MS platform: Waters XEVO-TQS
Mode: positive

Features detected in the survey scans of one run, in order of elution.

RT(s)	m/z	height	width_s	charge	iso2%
382	609.561	1.1e7	32	-	-
382	750.826	1.1e7	11	-	-
383	800.111	1.4e7	175	-	-
383	145.067	1.1e7	24	-	-
383	622.362	1.1e7	22	-	-
383	401.971	9.8e6	5	-	-
384	358.697	1.8e7	235	-	-
384	800.623	1.2e7	36	-	-
384	542.158	1.0e7	20	-	-
384	334.756	9.5e6	15	-	-
385	516.106	1.1e7	24	-	-
385	800.751	1.1e7	19	-	-
385	665.888	1.1e7	7	-	-
387	610.265	1.3e7	30	-	-
387	489.861	1.1e7	15	-	-
388	621.914	1.1e7	22	-	-
388	516.298	1.1e7	15	-	-
388	578.388	1.1e7	15	-	-
388	801.199	1.0e7	8	-	-
389	709.925	1.1e7	7	-	-
391	799.791	1.7e7	198	-	-
391	760.363	1.3e7	152	-	-
391	800.239	1.2e7	151	-	-
391	666.080	1.1e7	14	-	-
391	161.649	1.0e7	11	-	-
391	610.329	9.7e6	11	-	-
392	800.559	1.2e7	22	-	-
392	516.426	9.7e6	8	-	-
393	358.890	1.8e7	241	-	-
394	489.925	1.1e7	17	-	-
395	801.135	1.1e7	15	-	-
395	666.208	1.1e7	10	-	-
396	489.989	1.1e7	8	-	-
397	356.713	1.5e7	182	-	-
397	387.760	1.1e7	13	-	-
397	831.858	1.0e7	7	-	-
397	534.477	9.4e6	7	-	-
398	666.336	1.1e7	4	-	-
398	144.939	1.0e7	11	-	-
399	356.649	1.4e7	178	-	-
399	709.990	1.2e7	29	-	-
399	516.234	1.1e7	11	-	-
400	359.082	1.6e7	195	-	-
400	750.826	1.2e7	34	-	-
400	542.222	1.2e7	26	-	-
400	751.082	1.2e7	34	-	-
400	710.310	9.8e6	11	-	-
401	578.452	1.1e7	11	-	-
401	516.042	1.0e7	32	-	-
401	144.747	1.0e7	5	-	-
402	239.754	1.1e7	10	-	-
403	358.633	1.9e7	239	-	-
403	402.035	1.2e7	25	-	-
403	489.861	1.1e7	13	-	-
403	358.249	9.4e6	11	-	-
404	145.067	1.1e7	47	-	-
404	401.971	1.1e7	12	-	-
404	709.925	9.5e6	5	-	-
405	666.144	1.2e7	7	-	-
405	800.239	1.2e7	8	-	-
405	801.007	9.9e6	13	-	-
405	709.862	8.9e6	12	-	-
406	686.307	1.1e7	15	-	-
406	750.698	1.1e7	19	-	-
406	402.419	1.0e7	32	-	-
409	358.505	1.7e7	223	-	-
409	610.265	1.1e7	20	-	-
410	359.018	1.7e7	229	-	-
410	445.949	1.2e7	26	-	-
410	356.521	1.2e7	61	-	-
410	446.205	1.1e7	20	-	-
412	487.877	1.1e7	30	-	-
414	489.925	1.2e7	21	-	-
415	751.146	1.1e7	32	-	-
416	357.033	1.3e7	179	-	-
416	800.367	1.0e7	6	-	-
417	356.777	1.5e7	179	-	-
417	356.969	1.4e7	198	-	-
417	356.457	1.1e7	33	-	-
417	357.097	1.1e7	25	-	-
417	490.437	1.1e7	7	-	-
418	356.905	1.6e7	192	-	-
419	269.394	1.6e7	232	-	-
420	665.952	1.0e7	10	-	-
422	402.419	1.2e7	10	-	-
422	161.584	1.1e7	10	-	-
423	709.862	1.0e7	13	-	-
423	534.541	9.9e6	18	-	-
424	358.377	1.7e7	244	-	-
424	577.748	1.1e7	12	-	-
424	144.939	1.0e7	19	-	-
425	710.310	1.1e7	28	-	-
425	487.941	1.0e7	19	-	-
428	445.885	1.3e7	25	-	-
428	798.063	1.1e7	6	-	-
430	402.355	1.2e7	32	-	-
432	401.971	1.1e7	12	-	-
433	402.227	1.3e7	60	-	-
434	181.367	1.5e7	83	-	-
435	145.003	1.1e7	21	-	-
435	487.877	1.0e7	11	-	-
435	445.757	1.0e7	20	-	-
436	359.146	1.2e7	18	-	-
436	686.115	1.2e7	38	-	-
437	757.419	1.1e7	10	-	-
437	446.333	1.0e7	6	-	-
438	270.290	1.7e7	230	-	-
438	179.382	1.5e7	179	-	-
440	402.099	1.2e7	262	-	-
441	490.437	1.2e7	6	-	-
441	401.971	1.1e7	5	-	-
443	578.004	1.7e7	195	-	-
444	251.085	2.1e7	132	-	-
444	253.005	1.9e7	163	-	-
444	402.035	1.2e7	38	-	-
446	534.477	1.5e7	140	-	-
446	240.522	1.3e7	59	-	-
446	750.634	1.2e7	48	-	-
446	754.218	1.2e7	33	-	-
447	750.826	1.5e7	95	-	-
447	750.954	1.5e7	140	-	-
447	751.018	1.4e7	150	-	-
447	750.890	1.4e7	137	-	-
447	750.762	1.3e7	72	-	-
447	341.797	1.1e7	24	-	-
447	754.346	1.1e7	21	-	-
447	751.274	1.1e7	15	-	-
448	666.080	1.6e7	142	-	-
448	751.146	1.2e7	84	-	-
448	750.698	1.2e7	72	-	-
448	356.841	1.1e7	11	-	-
448	533.709	1.1e7	23	-	-
449	179.382	1.2e7	11	-	-
449	446.397	9.6e6	7	-	-
450	253.069	1.9e7	115	-	-
450	709.925	1.2e7	30	-	-
450	446.269	1.1e7	24	-	-
451	253.197	1.3e7	101	-	-
451	489.733	1.3e7	113	-	-
451	710.374	1.3e7	26	-	-
451	356.777	1.2e7	8	-	-
452	253.133	1.8e7	158	-	-
452	665.760	1.2e7	14	-	-
452	341.669	1.1e7	18	-	-
453	666.336	1.3e7	129	-	-
453	665.824	1.3e7	107	-	-
453	759.339	1.2e7	28	-	-
454	267.410	1.7e7	236	-	-
454	402.483	1.0e7	11	-	-
457	162.033	1.8e7	287	-	-
457	252.429	1.3e7	61	-	-
457	753.962	1.0e7	30	-	-
457	401.971	9.9e6	7	-	-
458	751.210	1.4e7	35	-	-
458	710.438	1.2e7	38	-	-
458	487.877	1.0e7	14	-	-
459	621.978	1.6e7	177	-	-
459	577.876	1.6e7	211	-	-
459	490.309	1.5e7	181	-	-
459	445.885	1.2e7	107	-	-
459	609.817	1.1e7	20	-	-
459	341.861	1.1e7	18	-	-
460	252.621	1.9e7	151	-	-
460	251.149	1.9e7	157	-	-
460	251.213	1.6e7	78	-	-
460	252.493	1.5e7	106	-	-
460	751.082	1.4e7	131	-	-
460	446.333	1.1e7	8	-	-
461	489.797	1.4e7	124	-	-
461	490.373	1.4e7	143	-	-
461	710.182	1.4e7	160	-	-
461	709.862	1.3e7	109	-	-
461	387.824	1.3e7	8	-	-
461	487.813	1.2e7	48	-	-
461	750.570	1.1e7	24	-	-
461	341.733	1.0e7	28	-	-
462	252.557	1.6e7	122	-	-
462	239.818	1.3e7	73	-	-
462	489.861	1.3e7	138	-	-
462	610.009	1.2e7	7	-	-
462	622.554	1.0e7	16	-	-
464	118.113	1.8e7	121	-	-
464	622.106	1.7e7	195	-	-
464	359.594	1.5e7	16	-	-
464	118.305	1.5e7	109	-	-
464	710.054	1.5e7	175	-	-
464	709.925	1.3e7	92	-	-
464	341.477	9.8e6	7	-	-
465	710.118	1.4e7	152	-	-
465	709.990	1.2e7	120	-	-
465	685.283	1.1e7	30	-	-
465	117.729	1.1e7	20	-	-
465	445.757	9.4e6	8	-	-
466	578.196	1.7e7	203	-	-
466	490.181	1.6e7	169	-	-
466	622.362	1.5e7	153	-	-
466	446.141	1.3e7	157	-	-
466	445.949	1.2e7	117	-	-
466	445.821	1.2e7	114	-	-
466	759.659	1.1e7	13	-	-
467	534.413	1.6e7	233	-	-
467	759.467	1.0e7	6	-	-
467	145.003	1.0e7	80	-	-
468	533.965	1.8e7	225	-	-
468	577.940	1.7e7	229	-	-
468	533.901	1.6e7	197	-	-
468	753.898	1.1e7	6	-	-
468	666.528	1.1e7	85	-	-
469	252.877	2.1e7	111	-	-
469	685.987	1.1e7	41	-	-
469	144.811	9.6e6	19	-	-
470	798.127	1.2e7	93	-	-
470	685.411	1.0e7	29	-	-
470	401.971	1.0e7	14	-	-
470	144.939	1.0e7	56	-	-
471	178.550	2.1e7	51	-	-
471	446.013	1.4e7	163	-	-
471	754.282	1.2e7	85	-	-
471	161.584	1.2e7	102	-	-
471	144.683	1.0e7	6	-	-
472	250.701	2.1e7	117	-	-
472	252.749	1.9e7	182	-	-
472	622.042	1.6e7	211	-	-
472	621.914	1.4e7	152	-	-
472	181.367	1.2e7	42	-	-
472	402.355	1.2e7	30	-	-
472	145.067	1.1e7	33	-	-
473	250.957	2.1e7	165	-	-
473	622.426	1.5e7	159	-	-
473	446.397	1.0e7	76	-	-
473	685.603	9.5e6	6	-	-
473	710.502	8.9e6	7	-	-
473	341.605	8.7e6	14	-	-
474	250.509	1.8e7	111	-	-
474	534.285	1.7e7	246	-	-
474	250.445	1.5e7	93	-	-
474	759.211	1.2e7	22	-	-
474	577.684	1.1e7	83	-	-
474	610.009	9.2e6	5	-	-
475	117.793	1.4e7	107	-	-
475	754.154	1.2e7	115	-	-
475	144.747	1.1e7	40	-	-
476	250.573	2.0e7	127	-	-
476	250.637	1.9e7	131	-	-
476	161.841	1.9e7	210	-	-
476	161.649	1.5e7	155	-	-
476	665.952	1.3e7	122	-	-
476	754.346	1.2e7	78	-	-
476	754.218	1.1e7	70	-	-
476	490.501	1.1e7	72	-	-
477	533.709	1.3e7	90	-	-
478	252.941	2.0e7	134	-	-
478	252.685	2.0e7	142	-	-
478	685.795	1.1e7	34	-	-
478	445.757	1.0e7	75	-	-
479	578.260	1.8e7	215	-	-
479	162.289	1.3e7	86	-	-
479	387.824	1.0e7	32	-	-
479	686.115	1.0e7	5	-	-
479	759.531	9.5e6	12	-	-
480	578.068	1.8e7	199	-	-
480	665.888	1.2e7	130	-	-
480	622.490	1.2e7	112	-	-
480	446.269	1.2e7	91	-	-
480	754.090	1.2e7	109	-	-
480	685.923	1.1e7	29	-	-
480	446.461	1.0e7	49	-	-
480	751.274	9.1e6	8	-	-
482	163.889	8.9e6	5	-	-
483	622.234	1.6e7	156	-	-
483	710.310	1.2e7	107	-	-
483	799.407	1.0e7	18	-	-
483	753.834	9.4e6	7	-	-
484	162.225	1.5e7	164	-	-
484	798.191	1.2e7	95	-	-
485	578.132	1.9e7	229	-	-
485	161.777	1.7e7	237	-	-
485	162.097	1.7e7	291	-	-
485	162.161	1.7e7	223	-	-
485	118.241	1.7e7	114	-	-
485	118.177	1.6e7	119	-	-
485	751.210	1.1e7	33	-	-
485	118.369	1.1e7	38	-	-
486	179.382	1.4e7	47	-	-
486	117.729	1.3e7	68	-	-
486	685.539	9.9e6	26	-	-
487	118.049	1.9e7	122	-	-
487	490.053	1.7e7	167	-	-
487	402.419	1.1e7	73	-	-
487	685.731	1.1e7	23	-	-
488	578.324	1.7e7	177	-	-
488	163.953	1.1e7	29	-	-
488	401.843	9.6e6	63	-	-
488	797.807	9.6e6	52	-	-
488	164.017	9.6e6	12	-	-
489	117.921	1.7e7	108	-	-
489	117.857	1.5e7	125	-	-
489	610.073	9.2e6	14	-	-
489	144.875	9.0e6	44	-	-
490	117.985	1.5e7	111	-	-
490	760.171	8.2e6	11	-	-
492	621.850	1.4e7	148	-	-
492	798.063	1.2e7	96	-	-
492	164.081	9.0e6	17	-	-
493	161.969	1.9e7	290	-	-
493	161.713	1.6e7	212	-	-
493	666.144	1.5e7	141	-	-
493	490.245	1.5e7	182	-	-
493	402.035	1.2e7	83	-	-
493	685.283	9.9e6	12	-	-
493	754.410	9.9e6	52	-	-
493	144.811	9.4e6	35	-	-
493	609.817	9.0e6	16	-	-
493	485.764	8.7e6	11	-	-
493	445.693	8.5e6	22	-	-
494	161.905	1.8e7	292	-	-
494	609.881	9.1e6	6	-	-
495	534.221	1.8e7	241	-	-
495	402.227	1.3e7	105	-	-
496	489.989	1.7e7	151	-	-
496	710.246	1.4e7	160	-	-
496	666.464	1.1e7	96	-	-
496	685.987	8.9e6	10	-	-
496	622.618	8.8e6	51	-	-
497	534.349	1.7e7	235	-	-
497	665.760	1.2e7	85	-	-
497	797.999	1.2e7	78	-	-
497	577.620	8.5e6	11	-	-
497	759.019	8.3e6	15	-	-
498	490.117	1.6e7	173	-	-
498	489.925	1.5e7	122	-	-
498	750.634	8.3e6	32	-	-
500	534.093	1.8e7	241	-	-
500	533.837	1.5e7	217	-	-
500	666.016	1.3e7	143	-	-
500	666.400	1.3e7	120	-	-
500	533.645	1.0e7	53	-	-
500	665.696	1.0e7	48	-	-
500	710.502	8.9e6	42	-	-
501	621.786	1.4e7	132	-	-
501	750.570	8.3e6	6	-	-
502	710.374	1.2e7	71	-	-
503	578.452	1.5e7	146	-	-
503	533.773	1.5e7	153	-	-
503	709.798	1.1e7	88	-	-
503	490.565	8.8e6	47	-	-
503	759.147	8.8e6	11	-	-
503	358.313	8.2e6	7	-	-
504	753.898	1.1e7	68	-	-
504	710.438	1.0e7	69	-	-
504	145.131	9.2e6	20	-	-
504	534.669	7.4e6	19	-	-
505	798.255	1.3e7	109	-	-
506	145.067	1.0e7	16	-	-
507	622.170	1.7e7	207	-	-
507	578.388	1.6e7	149	-	-
507	685.283	9.1e6	7	-	-
507	609.945	7.9e6	7	-	-
509	622.298	1.6e7	151	-	-
509	149.932	9.4e6	36	-	-
509	754.474	9.4e6	39	-	-
510	753.962	1.1e7	72	-	-
510	710.694	7.6e6	7	-	-
511	709.733	1.0e7	59	-	-
511	710.566	9.6e6	30	-	-
511	685.859	8.6e6	22	-	-
511	163.825	8.4e6	8	-	-
512	577.812	1.5e7	170	-	-
512	797.935	1.3e7	87	-	-
512	578.516	1.2e7	110	-	-
512	446.333	1.1e7	78	-	-
513	577.748	1.4e7	122	-	-
514	799.215	9.7e6	48	-	-
514	799.407	8.2e6	18	-	-
515	240.522	7.8e6	17	-	-
515	710.630	7.1e6	11	-	-
516	150.125	9.5e6	28	-	-
516	666.656	8.1e6	11	-	-
516	179.382	7.3e6	10	-	-
518	446.525	7.2e6	5	-	-
519	534.029	1.8e7	232	-	-
520	446.077	1.3e7	120	-	-
520	754.538	8.5e6	33	-	-
520	609.625	6.6e6	4	-	-
521	797.743	7.6e6	28	-	-
523	250.445	7.8e6	10	-	-
523	164.145	6.9e6	7	-	-
524	753.834	9.5e6	51	-	-
524	753.770	9.4e6	34	-	-
524	164.017	7.9e6	19	-	-
525	666.272	1.6e7	174	-	-
525	446.205	1.4e7	111	-	-
525	622.682	8.0e6	8	-	-
527	799.535	6.7e6	8	-	-
529	577.620	8.2e6	22	-	-
529	144.939	7.8e6	16	-	-
529	145.131	7.6e6	15	-	-
530	710.630	8.2e6	5	-	-
531	797.871	1.0e7	67	-	-
532	621.722	1.4e7	103	-	-
